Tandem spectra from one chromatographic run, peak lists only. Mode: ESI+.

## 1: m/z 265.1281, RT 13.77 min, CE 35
No.,M/Z,Abundance
1,248.9953,100
2,247.0465,16
3,249.9790,16
4,191.0952,9
5,219.0941,6
6,251.0354,6
7,221.0114,5
8,247.9356,5
9,256.0794,4

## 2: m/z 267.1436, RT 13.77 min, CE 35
No.,M/Z,Abundance
1,250.9341,100
2,105.1287,79
3,252.0173,54
4,248.9922,41
5,250.1078,21
6,258.2243,8
7,206.9313,6
8,221.0820,5
9,211.0730,5
10,223.1785,5

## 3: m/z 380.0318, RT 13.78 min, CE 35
No.,M/Z,Abundance
1,311.8600,100

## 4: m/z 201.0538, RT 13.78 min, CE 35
No.,M/Z,Abundance
1,182.9924,100
2,159.9851,89
3,155.0410,51
4,157.0144,29
5,159.2012,28
6,173.0719,27
7,129.0792,19
8,145.1375,12
9,186.0550,11
10,179.8548,10

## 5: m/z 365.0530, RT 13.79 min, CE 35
No.,M/Z,Abundance
1,347.0360,100
2,318.9850,80
3,222.1482,40
4,259.9727,13
5,333.3483,8
6,202.9946,8
7,350.0946,7
8,233.0353,7
9,204.1553,7
10,291.1946,6

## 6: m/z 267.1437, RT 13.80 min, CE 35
No.,M/Z,Abundance
1,251.0036,100
2,251.9468,58
3,249.0355,23
4,105.0424,10
5,238.9394,8
6,239.9592,4
7,220.9547,4

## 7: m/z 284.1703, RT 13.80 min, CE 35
No.,M/Z,Abundance
1,268.1340,100
2,266.3024,69
3,203.1530,62
4,267.1867,50
5,233.1725,48
6,163.1069,47
7,274.9223,43
8,241.8978,41
9,95.1220,39
10,247.2127,39

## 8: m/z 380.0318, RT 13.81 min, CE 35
No.,M/Z,Abundance
1,311.9375,100
2,311.1596,23
3,309.9806,5

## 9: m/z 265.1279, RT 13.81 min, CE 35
No.,M/Z,Abundance
1,248.9855,100
2,250.0188,13
3,246.9797,12
4,191.1394,7
5,242.0174,7
6,221.0431,6

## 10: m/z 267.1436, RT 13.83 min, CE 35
No.,M/Z,Abundance
1,250.9239,100
2,251.9744,58
3,248.9611,30
4,105.1215,27
5,258.2048,7
6,239.0034,7
7,221.0387,6
8,240.0130,5
9,222.9194,4
10,225.2562,4

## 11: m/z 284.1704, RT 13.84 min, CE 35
No.,M/Z,Abundance
1,266.1528,100
2,268.0596,87
3,163.1030,65
4,266.9656,57
5,241.9646,54
6,252.9127,52
7,233.0803,45
8,171.9446,38
9,224.1003,38
10,248.2104,37

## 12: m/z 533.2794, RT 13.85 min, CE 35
No.,M/Z,Abundance
1,266.8875,100
2,515.2130,71
3,428.8283,62
4,524.1418,45
5,466.6871,39
6,502.6620,25
7,321.0753,24
8,371.2485,19
9,488.1387,19
10,442.8549,19

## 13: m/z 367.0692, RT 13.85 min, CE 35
No.,M/Z,Abundance
1,321.0974,100
2,213.2137,7
3,252.2100,5

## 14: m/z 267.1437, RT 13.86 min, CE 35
No.,M/Z,Abundance
1,251.0020,100
2,251.9930,42
3,249.0637,26
4,104.9656,16
5,239.1564,5
6,220.9359,5

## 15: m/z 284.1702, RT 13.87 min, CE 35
No.,M/Z,Abundance
1,163.0077,100
2,194.9673,51
3,266.1424,37
4,268.1227,33
5,162.0272,31
6,86.0840,26
7,248.2096,20
8,253.0500,20
9,265.2762,19
10,233.0426,18

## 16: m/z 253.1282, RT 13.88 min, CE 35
No.,M/Z,Abundance
1,91.0378,100
2,236.9380,76
3,235.0972,67
4,208.1518,61
5,207.0872,49
6,162.9733,44
7,221.0776,27
8,244.2514,24
9,197.2060,20
10,211.9544,20

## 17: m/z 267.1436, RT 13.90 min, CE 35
No.,M/Z,Abundance
1,251.0054,100
2,252.0547,60
3,249.0853,33
4,105.1198,17
5,258.2905,5
6,239.1129,5
7,207.1629,4
8,252.9295,4

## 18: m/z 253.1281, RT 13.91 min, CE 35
No.,M/Z,Abundance
1,208.1565,100
2,236.8945,98
3,235.1345,77
4,120.1372,59
5,91.1008,58
6,207.0643,39
7,221.1037,31
8,197.1046,31
9,243.8739,30
10,163.1300,27

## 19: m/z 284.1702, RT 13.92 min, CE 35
No.,M/Z,Abundance
1,163.0735,100
2,162.1159,37
3,195.0064,33
4,117.0219,15
5,266.1298,14
6,268.0443,13
7,105.0933,12
8,265.2473,10
9,145.0870,9
10,252.9638,9

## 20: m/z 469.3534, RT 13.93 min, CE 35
No.,M/Z,Abundance
1,450.9903,100
2,352.9715,53
3,321.1643,42
4,432.9868,41
5,445.1058,33
6,379.0261,31
7,307.0387,31
8,409.2397,29
9,451.9683,28
10,393.9625,21

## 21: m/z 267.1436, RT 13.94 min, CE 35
No.,M/Z,Abundance
1,251.0177,100
2,251.9178,50
3,249.1281,29
4,252.8929,7
5,250.2897,6
6,239.0422,6
7,221.0887,6
8,240.0392,5
9,236.9364,4

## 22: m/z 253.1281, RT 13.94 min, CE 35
No.,M/Z,Abundance
1,236.8626,100
2,235.1846,87
3,120.1417,82
4,208.1646,79
5,207.1643,38
6,221.1513,35
7,162.9276,28
8,217.1301,26
9,243.9760,21
10,198.9819,19

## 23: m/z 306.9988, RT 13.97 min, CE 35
No.,M/Z,Abundance
1,265.8849,100
2,130.1627,6
3,261.1722,4
4,289.1302,4

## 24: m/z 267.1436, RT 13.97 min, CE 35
No.,M/Z,Abundance
1,250.9876,100
2,251.9858,67
3,249.0247,37
4,255.7578,16
5,238.9568,9
6,250.2847,9
7,221.0217,7
8,253.9147,7
9,240.2603,7
10,258.3085,6

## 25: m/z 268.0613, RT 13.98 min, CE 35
No.,M/Z,Abundance
1,239.9619,100
2,252.9959,83
3,251.9606,70
4,227.0967,70
5,250.0251,31
6,204.0856,29
7,254.0223,13
8,249.3036,13
9,201.9417,11
10,136.0568,11

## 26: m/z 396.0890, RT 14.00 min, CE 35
No.,M/Z,Abundance
1,306.0635,100
2,177.0856,24
3,267.0258,12

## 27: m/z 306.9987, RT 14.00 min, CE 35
No.,M/Z,Abundance
1,265.9613,100
2,130.1446,10
3,298.7516,9
4,283.3175,6
5,261.0391,6
6,241.0005,6
7,289.1205,5
8,217.0396,4

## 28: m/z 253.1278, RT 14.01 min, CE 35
No.,M/Z,Abundance
1,237.0451,100
2,208.0836,67
3,235.0999,61
4,91.0483,37
5,207.1801,36
6,243.9035,32
7,182.1329,30
8,221.1803,29
9,162.9449,24
10,120.0923,20

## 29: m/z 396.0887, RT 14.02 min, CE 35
No.,M/Z,Abundance
1,306.0307,100
2,177.0194,23
3,267.0560,12
4,355.0427,4

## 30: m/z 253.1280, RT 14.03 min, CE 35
No.,M/Z,Abundance
1,236.8943,100
2,208.1723,88
3,243.7809,56
4,207.1393,47
5,91.0671,44
6,234.9977,40
7,197.1646,27
8,182.0636,24
9,163.1145,23
10,221.1888,23

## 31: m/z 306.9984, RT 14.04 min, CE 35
No.,M/Z,Abundance
1,265.9313,100
2,240.9806,15
3,217.0182,14
4,205.1413,11
5,289.1351,11
6,275.7648,8
7,261.0388,8
8,242.7393,8
9,283.3231,7

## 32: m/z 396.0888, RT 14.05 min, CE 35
No.,M/Z,Abundance
1,306.0870,100
2,177.0693,24
3,267.0693,12
4,209.0145,4

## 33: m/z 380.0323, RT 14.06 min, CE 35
No.,M/Z,Abundance
1,311.9546,100

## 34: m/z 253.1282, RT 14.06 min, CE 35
No.,M/Z,Abundance
1,208.1608,100
2,235.0223,80
3,236.9538,76
4,207.1143,50
5,243.9066,49
6,91.0690,34
7,221.0479,33
8,182.2241,32
9,163.0892,28
10,244.7819,28

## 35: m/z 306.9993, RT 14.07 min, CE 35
No.,M/Z,Abundance
1,265.8648,100
2,289.0621,12
3,130.0907,12
4,217.0265,11
5,241.0948,9
6,261.0687,9
7,205.0047,8

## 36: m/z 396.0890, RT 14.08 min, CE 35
No.,M/Z,Abundance
1,306.0473,100
2,177.0544,24
3,267.0712,12

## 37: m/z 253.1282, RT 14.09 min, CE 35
No.,M/Z,Abundance
1,236.9418,100
2,244.1451,73
3,235.0269,64
4,208.0889,55
5,207.0144,45
6,136.1649,40
7,225.2607,31
8,90.8709,29
9,221.1987,18
10,162.9063,18

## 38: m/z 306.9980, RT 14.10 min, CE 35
No.,M/Z,Abundance
1,265.8777,100
2,130.1489,13
3,298.6956,8
4,261.0154,7
5,217.0683,7
6,289.1442,6
7,283.2427,6

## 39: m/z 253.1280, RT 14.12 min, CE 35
No.,M/Z,Abundance
1,237.0374,100
2,208.0992,62
3,235.0798,58
4,243.9804,43
5,207.0330,40
6,136.1317,36
7,163.0770,29
8,212.0026,26
9,197.1117,21
10,221.1316,17

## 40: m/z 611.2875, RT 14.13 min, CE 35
No.,M/Z,Abundance
1,449.1806,100
2,398.2842,95
3,448.1699,44
4,397.2513,43
5,578.2233,35
6,450.2208,18
7,195.1105,14
8,399.2960,14
9,437.1459,14
10,369.2398,11

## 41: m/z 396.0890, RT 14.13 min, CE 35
No.,M/Z,Abundance
1,306.0737,100
2,177.0019,25
3,267.0672,12

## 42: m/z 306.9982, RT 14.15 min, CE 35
No.,M/Z,Abundance
1,265.8275,100
2,130.1163,13
3,261.0420,8
4,289.1516,6
5,216.9406,4
6,283.8052,4

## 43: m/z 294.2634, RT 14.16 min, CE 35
No.,M/Z,Abundance
1,249.0868,100
2,276.1299,4

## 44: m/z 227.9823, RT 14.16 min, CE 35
No.,M/Z,Abundance
1,186.9200,100
2,209.8978,20
3,204.8705,6
4,182.0010,5
5,156.0670,4

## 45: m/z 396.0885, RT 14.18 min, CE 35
No.,M/Z,Abundance
1,306.0373,100
2,177.1225,23
3,267.0399,11

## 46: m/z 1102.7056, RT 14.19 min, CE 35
No.,M/Z,Abundance
1,666.2805,100
2,665.2571,77
3,1084.6018,40
4,1044.5823,28
5,648.3201,21
6,647.2215,15
7,485.4066,15
8,486.4122,13
9,339.0968,10
10,1043.7485,9

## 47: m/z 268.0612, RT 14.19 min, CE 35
No.,M/Z,Abundance
1,253.0643,100
2,240.0757,85
3,252.0024,72
4,227.1558,59
5,250.0564,44
6,204.0459,37
7,249.2276,29
8,202.1072,20
9,221.9986,14
10,225.0590,14

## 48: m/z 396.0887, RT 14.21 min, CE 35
No.,M/Z,Abundance
1,306.0475,100
2,177.0092,25
3,267.0923,13

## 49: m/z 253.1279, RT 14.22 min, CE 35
No.,M/Z,Abundance
1,236.8831,100
2,235.1730,99
3,91.0614,83
4,208.0705,82
5,207.2386,80
6,163.0929,45
7,220.9844,37
8,244.0574,35
9,197.1859,28
10,212.0632,28

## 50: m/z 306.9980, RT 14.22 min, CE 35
No.,M/Z,Abundance
1,265.8713,100
2,130.0549,16
3,289.0292,11
4,260.9975,6

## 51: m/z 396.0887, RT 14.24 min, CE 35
No.,M/Z,Abundance
1,306.0016,100
2,176.9969,26
3,267.0658,11

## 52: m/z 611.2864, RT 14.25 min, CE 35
No.,M/Z,Abundance
1,398.2548,100
2,449.1822,96
3,397.2206,47
4,448.1584,46
5,578.3203,28
6,450.1947,26
7,399.2498,18
8,195.1401,17
9,366.2620,11
10,437.1361,11

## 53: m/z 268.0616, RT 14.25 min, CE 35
No.,M/Z,Abundance
1,227.0898,100
2,253.0425,94
3,240.0293,93
4,252.0462,51
5,250.1134,44
6,251.3024,33
7,203.9824,26
8,249.2424,21
9,202.0376,20
10,244.9611,16

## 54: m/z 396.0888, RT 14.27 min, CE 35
No.,M/Z,Abundance
1,306.1007,100
2,177.0306,26
3,267.0291,14

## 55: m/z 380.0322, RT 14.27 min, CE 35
No.,M/Z,Abundance
1,311.9475,100
2,311.2520,16

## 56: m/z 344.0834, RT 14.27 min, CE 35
No.,M/Z,Abundance
1,179.0018,100
2,177.9930,62
3,149.0417,49
4,103.0664,5
5,160.0878,4

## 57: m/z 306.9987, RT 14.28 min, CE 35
No.,M/Z,Abundance
1,265.8793,100
2,298.3417,21
3,130.0267,13
4,261.0723,11
5,288.9500,8
6,283.8391,5

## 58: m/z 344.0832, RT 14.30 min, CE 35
No.,M/Z,Abundance
1,179.0403,100
2,178.0517,67
3,149.0130,49
4,160.0142,6

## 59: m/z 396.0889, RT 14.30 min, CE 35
No.,M/Z,Abundance
1,306.0606,100
2,177.0772,26
3,267.1462,20
4,266.2339,11
5,265.1744,6

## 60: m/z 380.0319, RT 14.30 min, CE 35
No.,M/Z,Abundance
1,311.9902,100
2,311.2357,24

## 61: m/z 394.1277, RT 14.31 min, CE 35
No.,M/Z,Abundance
1,265.0457,100
2,248.0276,11
3,230.0933,6
4,247.1683,5
5,319.1027,4

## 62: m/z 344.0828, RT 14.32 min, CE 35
No.,M/Z,Abundance
1,178.9921,100
2,178.0184,62
3,149.0001,49
4,160.0252,5
5,103.0298,5

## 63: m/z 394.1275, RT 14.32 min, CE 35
No.,M/Z,Abundance
1,265.1035,100
2,248.1049,12
3,230.1430,5
4,247.2186,4
5,162.0721,4
6,319.1738,4

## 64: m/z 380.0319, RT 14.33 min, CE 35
No.,M/Z,Abundance
1,311.9457,100

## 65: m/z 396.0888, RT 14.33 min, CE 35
No.,M/Z,Abundance
1,306.0974,100
2,267.1191,62
3,177.0428,22
4,266.0449,16
5,265.0815,13
6,250.1295,6
7,249.1714,5
8,209.0465,4

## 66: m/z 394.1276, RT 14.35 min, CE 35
No.,M/Z,Abundance
1,265.0407,100
2,248.1152,12
3,230.0561,7
4,247.2046,5
5,162.0056,4

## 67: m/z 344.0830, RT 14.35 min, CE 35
No.,M/Z,Abundance
1,179.0728,100
2,178.0098,65
3,149.0013,50
4,160.0751,5
5,103.0825,5

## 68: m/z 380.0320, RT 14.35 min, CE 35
No.,M/Z,Abundance
1,311.8992,100

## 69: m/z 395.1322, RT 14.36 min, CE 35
No.,M/Z,Abundance
1,266.1541,100
2,265.0956,56
3,248.0504,12
4,249.0554,11
5,320.1251,6
6,231.0679,6
7,230.0021,4

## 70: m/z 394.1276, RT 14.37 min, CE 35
No.,M/Z,Abundance
1,265.0845,100
2,248.0008,12
3,230.0407,6
4,319.0505,4
5,247.0754,4

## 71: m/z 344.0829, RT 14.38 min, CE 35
No.,M/Z,Abundance
1,179.0173,100
2,178.0836,70
3,149.0323,55
4,160.0940,5
5,103.1261,5

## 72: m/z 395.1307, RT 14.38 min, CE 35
No.,M/Z,Abundance
1,266.1087,100
2,265.1636,63
3,248.1293,12
4,248.9869,10
5,320.1947,6
6,231.0328,6
7,377.0761,4

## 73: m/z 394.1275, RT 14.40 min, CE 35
No.,M/Z,Abundance
1,265.0860,100
2,248.0966,11
3,229.9176,5
4,319.1598,5
5,247.1773,4

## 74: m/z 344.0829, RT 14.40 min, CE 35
No.,M/Z,Abundance
1,179.1016,100
2,178.0870,64
3,149.0163,50
4,160.0686,5

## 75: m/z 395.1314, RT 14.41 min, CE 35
No.,M/Z,Abundance
1,266.1068,100
2,265.0659,58
3,249.0472,11
4,248.1663,8
5,320.1111,6
6,230.9595,5

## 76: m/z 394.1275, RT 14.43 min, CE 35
No.,M/Z,Abundance
1,265.0529,100
2,248.0082,13
3,247.1963,5
4,230.0196,5
5,319.0745,4
6,162.1551,4

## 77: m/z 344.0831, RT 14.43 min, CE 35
No.,M/Z,Abundance
1,179.0446,100
2,178.0710,62
3,149.0434,48
4,160.1041,5
5,103.0392,5

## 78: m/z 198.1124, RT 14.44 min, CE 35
No.,M/Z,Abundance
1,181.1251,100

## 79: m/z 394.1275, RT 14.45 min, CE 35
No.,M/Z,Abundance
1,265.0539,100
2,248.0057,12
3,230.0230,7
4,319.1537,5

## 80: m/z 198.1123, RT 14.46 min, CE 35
No.,M/Z,Abundance
1,181.0557,100

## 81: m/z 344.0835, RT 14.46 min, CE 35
No.,M/Z,Abundance
1,179.1105,100
2,178.0720,71
3,149.0430,51
4,160.1380,5
5,306.6910,4

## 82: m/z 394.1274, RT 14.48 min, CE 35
No.,M/Z,Abundance
1,265.0739,100
2,248.0523,11
3,229.9533,7
4,247.3076,5
5,319.1931,5

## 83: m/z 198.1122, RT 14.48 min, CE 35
No.,M/Z,Abundance
1,181.1176,100

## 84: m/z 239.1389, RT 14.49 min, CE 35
No.,M/Z,Abundance
1,223.1888,100
2,221.1168,83
3,197.2221,69
4,197.9583,68
5,215.7881,45
6,179.2192,25
7,218.9237,23
8,226.1549,19
9,195.0530,19
10,211.0888,14

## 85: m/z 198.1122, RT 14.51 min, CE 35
No.,M/Z,Abundance
1,181.1047,100

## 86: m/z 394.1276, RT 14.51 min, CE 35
No.,M/Z,Abundance
1,265.0513,100
2,248.0985,11
3,230.0257,6

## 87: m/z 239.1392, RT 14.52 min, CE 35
No.,M/Z,Abundance
1,223.1279,100
2,221.0801,57
3,211.1574,26
4,195.0106,24
5,193.1631,20
6,198.1659,18
7,203.0845,16
8,215.8960,10
9,227.0388,9
10,215.1210,9

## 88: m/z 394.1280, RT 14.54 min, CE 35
No.,M/Z,Abundance
1,265.0953,100
2,247.9891,12
3,229.9508,6
4,319.1077,5
5,247.2009,5

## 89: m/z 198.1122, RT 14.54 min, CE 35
No.,M/Z,Abundance
1,181.0792,100

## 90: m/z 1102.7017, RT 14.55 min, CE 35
No.,M/Z,Abundance
1,666.3561,100
2,665.2366,94
3,1084.7062,45
4,1044.5535,30
5,486.2925,24
6,647.3882,23
7,648.3586,22
8,485.2929,20
9,607.3815,11
10,893.4504,9

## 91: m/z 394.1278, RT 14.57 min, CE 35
No.,M/Z,Abundance
1,265.0948,100
2,248.0502,13
3,230.0138,6
4,319.1458,4

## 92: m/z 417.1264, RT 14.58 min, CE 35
No.,M/Z,Abundance
1,372.0881,100
2,400.0778,92
3,320.0542,92
4,399.0671,47
5,371.0515,18
6,217.1461,15
7,264.2316,12
8,348.0902,11
9,251.0777,9
10,274.0274,8

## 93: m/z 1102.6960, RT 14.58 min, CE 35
No.,M/Z,Abundance
1,666.2709,100
2,665.2339,61
3,1084.7214,43
4,648.3354,24
5,647.2395,20
6,1044.4175,19
7,485.2152,17
8,486.2682,14
9,892.5532,10
10,971.4857,7

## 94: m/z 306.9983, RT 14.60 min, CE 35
No.,M/Z,Abundance
1,265.8655,100
2,298.7233,12
3,289.0588,11
4,261.0701,9
5,283.7973,6
6,298.1182,5
7,269.7214,5

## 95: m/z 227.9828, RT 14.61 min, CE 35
No.,M/Z,Abundance
1,210.0096,100
2,186.9017,49

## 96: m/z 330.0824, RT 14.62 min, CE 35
No.,M/Z,Abundance
1,120.0680,100
2,312.2160,100
3,286.0294,49
4,321.0197,40
5,289.0181,33
6,311.3603,28
7,284.1187,27
8,213.0435,23
9,269.1303,17
10,313.1574,14

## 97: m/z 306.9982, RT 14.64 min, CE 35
No.,M/Z,Abundance
1,265.8663,100
2,289.0184,11
3,130.1408,10
4,261.0729,8

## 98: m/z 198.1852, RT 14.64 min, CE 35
No.,M/Z,Abundance
1,181.1982,100
2,97.1003,33
3,107.1137,21
4,81.1106,20
5,95.1244,17
6,180.2220,16
7,110.9776,15
8,100.0378,11
9,114.1181,8
10,163.1269,7

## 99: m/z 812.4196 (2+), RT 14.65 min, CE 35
No.,M/Z,Abundance
1,737.4148,100
2,681.0864,46
3,736.7184,39
4,680.3770,35
5,789.0246,32
6,738.0471,31
7,1166.5664,19
8,723.6249,17
9,666.7337,14
10,1165.5518,11

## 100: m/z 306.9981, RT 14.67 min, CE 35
No.,M/Z,Abundance
1,265.9563,100
2,130.0591,10
3,288.9312,7
4,283.7076,5
5,261.1988,4

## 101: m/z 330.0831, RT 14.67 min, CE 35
No.,M/Z,Abundance
1,312.0658,100
2,120.0355,72
3,286.0206,70
4,289.0453,47
5,320.9932,46
6,212.9746,35
7,284.1715,24
8,308.7382,23
9,313.6630,19
10,311.3351,16

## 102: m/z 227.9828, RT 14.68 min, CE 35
No.,M/Z,Abundance
1,186.9018,100
2,210.0137,62
3,182.0273,12
4,156.1219,11
5,165.9898,8
6,200.1315,7
7,192.1602,7
8,102.1320,7
9,209.2173,6
10,205.1433,5

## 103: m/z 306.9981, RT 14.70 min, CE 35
No.,M/Z,Abundance
1,265.8825,100
2,289.2331,9
3,130.1370,8
4,261.2578,7
5,283.7130,6

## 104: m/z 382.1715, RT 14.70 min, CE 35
No.,M/Z,Abundance
1,313.8809,100
2,220.0999,79

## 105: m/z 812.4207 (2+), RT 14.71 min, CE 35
No.,M/Z,Abundance
1,737.5836,100
2,736.8713,58
3,681.0235,46
4,680.2406,23
5,788.8456,20
6,1166.5879,18
7,723.1956,17
8,666.6501,16
9,802.8369,15
10,794.1744,14

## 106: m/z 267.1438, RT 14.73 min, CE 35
No.,M/Z,Abundance
1,250.9255,100
2,252.0488,65
3,248.9570,47
4,238.9511,7
5,226.1364,6
6,220.9890,5
7,253.0133,4

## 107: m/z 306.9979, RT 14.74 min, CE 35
No.,M/Z,Abundance
1,265.8916,100
2,289.0059,10
3,130.0566,8
4,132.0792,8
5,261.0767,5

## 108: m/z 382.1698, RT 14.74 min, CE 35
No.,M/Z,Abundance
1,314.1164,100
2,220.1831,53

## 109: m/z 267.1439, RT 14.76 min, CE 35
No.,M/Z,Abundance
1,250.9732,100
2,251.9638,68
3,248.9617,40
4,105.0991,19
5,221.1105,6
6,253.0427,6
7,239.8859,5
8,238.8210,5
9,223.1169,4
10,226.1479,4

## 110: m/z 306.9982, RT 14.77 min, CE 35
No.,M/Z,Abundance
1,265.9390,100
2,132.0831,29
3,289.0601,20
4,298.6844,11
5,261.1581,8
6,130.1042,8
7,275.7815,5

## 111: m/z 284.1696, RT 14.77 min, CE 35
No.,M/Z,Abundance
1,268.0106,100
2,266.2358,79
3,266.9770,68
4,86.1032,45
5,163.1531,39
6,242.0213,29
7,247.2034,27
8,239.1026,25
9,242.9819,25
10,248.1677,24

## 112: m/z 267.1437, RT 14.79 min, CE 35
No.,M/Z,Abundance
1,250.9716,100
2,252.0314,54
3,248.9851,32
4,221.1007,10
5,239.0444,8
6,105.0668,8
7,240.1759,4

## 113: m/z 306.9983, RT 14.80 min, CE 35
No.,M/Z,Abundance
1,265.9216,100
2,132.1747,31
3,289.1660,16
4,260.9933,8
5,130.1446,7
6,283.6881,6

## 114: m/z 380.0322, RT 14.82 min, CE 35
No.,M/Z,Abundance
1,311.9176,100

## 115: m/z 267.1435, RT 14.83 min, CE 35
No.,M/Z,Abundance
1,251.0367,100
2,221.0076,51
3,251.9338,50
4,249.0274,42
5,239.0414,18
6,223.0371,13
7,250.2817,10
8,105.1105,8
9,219.9672,7
10,240.0967,7

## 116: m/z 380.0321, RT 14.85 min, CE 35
No.,M/Z,Abundance
1,311.8843,100

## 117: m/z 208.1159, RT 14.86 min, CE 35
No.,M/Z,Abundance
1,167.0073,100
2,138.1003,73
3,190.0472,73
4,192.9555,65
5,162.0471,56
6,184.9570,47
7,192.1115,46
8,152.1571,46
9,148.9181,34
10,151.0968,29

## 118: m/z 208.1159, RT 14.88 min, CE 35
No.,M/Z,Abundance
1,167.0602,100
2,185.1172,55
3,192.1485,53
4,190.0187,49
5,138.0903,44
6,152.1391,42
7,187.0100,37
8,162.0984,37
9,193.0465,34
10,151.1037,33

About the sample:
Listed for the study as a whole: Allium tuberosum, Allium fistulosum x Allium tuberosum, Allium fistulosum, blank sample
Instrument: LTQ-FT (Thermo Fisher Scientific)
Sample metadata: cultivar: Kinumidori; tissue: leaf; organism: Allium tuberosum
Title: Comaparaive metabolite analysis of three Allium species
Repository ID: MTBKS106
